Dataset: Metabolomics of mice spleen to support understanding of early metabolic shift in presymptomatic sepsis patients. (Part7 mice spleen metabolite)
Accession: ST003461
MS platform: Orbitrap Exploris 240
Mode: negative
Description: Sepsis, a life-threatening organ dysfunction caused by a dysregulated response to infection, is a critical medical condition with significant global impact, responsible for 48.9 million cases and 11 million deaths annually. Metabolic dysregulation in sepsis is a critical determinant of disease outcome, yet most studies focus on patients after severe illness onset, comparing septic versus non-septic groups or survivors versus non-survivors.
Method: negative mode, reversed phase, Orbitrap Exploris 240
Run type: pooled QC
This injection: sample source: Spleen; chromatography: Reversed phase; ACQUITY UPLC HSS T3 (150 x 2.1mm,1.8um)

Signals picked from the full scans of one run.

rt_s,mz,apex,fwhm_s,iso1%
349,361.105,7.3e4,3,-
349,316.152,6.7e4,3,-
350,332.031,4.2e5,3,-
350,322.003,2.6e5,3,13
350,286.177,2.5e5,5,12
350,402.178,1.5e5,3,-
350,400.170,7.6e4,4,-
350,918.033,7.0e4,3,-
350,398.155,6.7e4,3,-
351,355.987,3.3e5,2,-
351,488.158,2.7e5,3,-
351,345.958,1.8e5,2,-
351,859.417,1.5e5,3,-
351,357.983,1.2e5,4,-
351,347.955,8.9e4,2,-
351,289.081,5.7e4,3,-
351,512.113,5.0e5,3,32
351,678.269,4.7e5,2,-
351,327.987,4.6e5,4,-
351,522.142,4.0e5,2,-
351,227.104,3.4e5,3,-
351,130.087,3.1e5,3,-
351,486.294,2.2e5,3,24
351,593.330,1.8e5,3,59
351,476.136,1.6e5,3,-
351,298.141,1.1e5,3,-
351,477.143,1.1e5,3,-
351,321.018,1.0e5,3,-
351,575.182,9.6e4,3,-
351,585.211,7.2e4,3,-
351,745.428,6.4e4,3,-
351,520.300,6.1e4,3,-
351,342.167,6.0e4,5,-
352,457.175,4.9e5,3,-
352,202.122,4.7e5,3,-
352,157.135,4.4e5,3,-
352,326.997,3.6e5,3,18
352,269.112,3.1e5,3,-
352,342.052,2.9e5,3,-
352,318.149,2.2e5,3,-
352,459.176,2.0e5,3,-
352,490.150,2.0e5,3,-
352,317.094,1.7e5,3,16
352,315.117,1.6e5,3,-
352,500.178,1.6e5,3,-
352,227.121,1.1e5,3,-
352,337.100,9.9e4,3,-
352,237.101,9.9e4,3,-
352,570.161,9.4e4,3,-
352,515.151,8.7e4,3,-
352,331.083,8.7e4,3,-
352,458.980,7.3e4,3,-
352,314.027,6.9e4,3,-
352,329.984,6.0e4,4,-
352,350.003,5.8e4,3,-
353,300.041,3.4e5,4,-
353,233.096,3.1e5,3,-
353,446.980,1.9e5,3,-
353,344.051,1.6e5,3,-
353,290.013,1.4e5,5,-
353,369.037,1.4e5,3,-
353,414.034,7.9e4,4,-
353,286.102,6.5e4,3,-
353,305.045,6.4e4,4,-
353,436.951,6.3e4,3,-
353,522.156,4.9e5,3,28
353,463.278,4.9e5,3,-
353,345.128,4.7e5,3,13
353,559.346,4.1e5,2,-
353,516.189,1.8e5,2,-
353,532.184,1.5e5,3,-
353,331.060,1.4e5,3,-
353,299.123,7.7e4,3,-
353,359.005,6.9e4,3,-
353,176.039,5.7e4,3,-
354,320.023,4.6e5,3,-
354,420.210,4.4e5,3,14
354,357.214,2.8e5,3,-
354,403.220,1.8e5,3,-
354,356.000,1.7e5,3,-
354,322.020,1.4e5,3,-
354,321.032,1.2e5,3,-
354,357.997,1.1e5,3,-
354,338.149,1.1e5,4,-
354,846.375,8.3e4,3,-
354,416.165,7.8e4,4,-
354,333.060,6.7e4,3,-
354,277.086,5.8e4,3,-
355,279.084,4.7e5,3,9
355,352.164,2.1e5,3,-
355,128.878,1.5e5,11,-
355,391.199,1.1e5,3,-
355,424.007,1.1e5,3,-
355,326.830,1.1e5,7,16
355,413.978,9.3e4,3,-
355,331.178,8.4e4,3,-
355,135.902,4.6e5,6,-
355,136.910,2.9e5,16,-
355,180.900,2.6e5,11,-
355,215.868,2.4e5,5,-
